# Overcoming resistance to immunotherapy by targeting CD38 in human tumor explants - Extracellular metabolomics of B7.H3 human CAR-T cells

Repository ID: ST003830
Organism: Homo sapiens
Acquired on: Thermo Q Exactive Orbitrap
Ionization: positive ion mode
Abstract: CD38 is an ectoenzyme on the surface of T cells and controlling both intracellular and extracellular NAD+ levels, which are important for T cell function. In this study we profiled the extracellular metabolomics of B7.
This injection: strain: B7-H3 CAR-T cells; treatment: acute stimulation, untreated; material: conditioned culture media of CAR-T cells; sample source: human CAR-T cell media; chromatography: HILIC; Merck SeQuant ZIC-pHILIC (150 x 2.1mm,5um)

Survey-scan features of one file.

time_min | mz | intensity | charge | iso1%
1.39 | 102.066 | 1.5e6 | - | -
1.39 | 193.109 | 1.5e6 | - | -
1.39 | 139.098 | 1.5e6 | - | -
1.39 | 169.109 | 1.5e6 | - | -
1.39 | 141.077 | 1.5e6 | - | -
1.39 | 163.098 | 1.5e6 | - | -
1.39 | 181.109 | 1.4e6 | - | -
1.39 | 116.082 | 1.3e6 | - | -
1.39 | 168.113 | 1.2e6 | - | -
1.39 | 99.055 | 1.2e6 | - | -
1.39 | 144.113 | 1.2e6 | - | -
1.39 | 145.097 | 1.2e6 | - | -
1.39 | 138.103 | 1.2e6 | - | -
1.39 | 87.055 | 1.1e6 | - | -
1.39 | 130.098 | 1.1e6 | - | -
1.39 | 165.077 | 1.1e6 | - | -
1.39 | 153.077 | 1.1e6 | - | -
1.39 | 123.067 | 1.1e6 | - | -
1.39 | 142.098 | 1.1e6 | - | -
1.39 | 194.104 | 1.1e6 | - | -
1.39 | 89.071 | 1.1e6 | - | -
1.39 | 197.104 | 1.0e6 | - | -
1.39 | 87.092 | 1.0e6 | - | -
1.39 | 164.093 | 1.0e6 | - | -
1.39 | 165.114 | 9.9e5 | - | -
1.39 | 131.082 | 9.9e5 | - | -
1.39 | 220.119 | 9.8e5 | - | -
1.39 | 206.104 | 8.7e5 | - | -
1.39 | 178.109 | 8.6e5 | - | -
1.39 | 111.092 | 8.4e5 | - | -
1.39 | 208.120 | 8.3e5 | - | -
1.39 | 144.077 | 8.2e5 | - | -
1.39 | 184.108 | 8.1e5 | - | -
1.39 | 153.114 | 8.1e5 | - | -
1.39 | 183.088 | 8.1e5 | - | -
1.39 | 209.104 | 8.0e5 | - | -
1.39 | 142.061 | 7.9e5 | - | -
1.39 | 175.098 | 7.9e5 | - | -
1.39 | 150.103 | 7.8e5 | - | -
1.39 | 84.056 | 7.2e5 | - | -
1.39 | 177.114 | 6.9e5 | - | -
1.39 | 202.109 | 6.9e5 | - | -
1.39 | 183.124 | 6.8e5 | - | -
1.39 | 195.088 | 6.8e5 | - | -
1.39 | 176.093 | 6.7e5 | - | -
1.39 | 195.124 | 6.6e5 | - | -
1.39 | 205.109 | 6.6e5 | - | -
1.39 | 211.119 | 6.5e5 | - | -
1.39 | 100.051 | 6.3e5 | - | -
1.39 | 223.119 | 6.1e5 | - | -
1.39 | 232.119 | 6.0e5 | - | -
1.39 | 156.113 | 5.9e5 | - | -
1.39 | 192.125 | 5.8e5 | - | -
1.39 | 185.104 | 5.8e5 | - | -
1.39 | 75.055 | 5.7e5 | - | -
1.39 | 146.093 | 5.7e5 | - | -
1.39 | 236.114 | 5.6e5 | - | -
1.39 | 180.088 | 5.5e5 | - | -
1.39 | 113.082 | 5.4e5 | - | -
1.39 | 148.087 | 5.4e5 | - | -
1.39 | 199.119 | 5.4e5 | - | -
1.39 | 182.104 | 5.3e5 | - | -
1.39 | 99.092 | 5.3e5 | - | -
1.39 | 129.102 | 5.3e5 | - | -
1.39 | 217.120 | 5.2e5 | - | -
1.39 | 171.088 | 5.1e5 | - | -
1.39 | 172.108 | 5.0e5 | - | -
1.39 | 130.061 | 5.0e5 | - | -
1.39 | 99.067 | 4.9e5 | - | -
1.39 | 222.135 | 4.9e5 | - | -
1.39 | 178.098 | 4.8e5 | - | -
1.39 | 109.076 | 4.8e5 | - | -
1.39 | 100.087 | 4.7e5 | - | -
1.39 | 124.051 | 4.7e5 | - | -
1.39 | 161.082 | 4.6e5 | - | -
1.39 | 196.108 | 4.5e5 | - | -
1.39 | 224.114 | 4.5e5 | - | -
1.39 | 196.120 | 4.5e5 | - | -
1.39 | 247.130 | 4.4e5 | - | -
1.39 | 204.125 | 4.4e5 | - | -
1.39 | 186.088 | 4.4e5 | - | -
1.39 | 234.135 | 4.3e5 | - | -
1.39 | 180.113 | 4.2e5 | - | -
1.39 | 189.114 | 4.2e5 | - | -
1.39 | 238.130 | 4.2e5 | - | -
1.39 | 250.130 | 4.1e5 | - | -
1.39 | 235.130 | 4.1e5 | - | -
1.39 | 139.062 | 4.0e5 | - | -
1.61 | 654.333 | 4.0e6 | 1 | 33
1.61 | 680.480 | 2.2e6 | 1 | 40
1.61 | 663.455 | 1.8e6 | 1 | 47
1.61 | 638.337 | 1.5e6 | 1 | 33
1.61 | 554.176 | 1.0e6 | 1 | 44
1.61 | 702.214 | 9.2e5 | 1 | 63
1.61 | 637.306 | 8.8e5 | 1 | 34
1.61 | 934.642 | 7.7e5 | 1 | 67
1.61 | 776.232 | 7.1e5 | 1 | 66
1.61 | 758.222 | 6.4e5 | 1 | 73
1.61 | 621.311 | 6.0e5 | 1 | 43
1.61 | 801.553 | 6.0e5 | 1 | 64
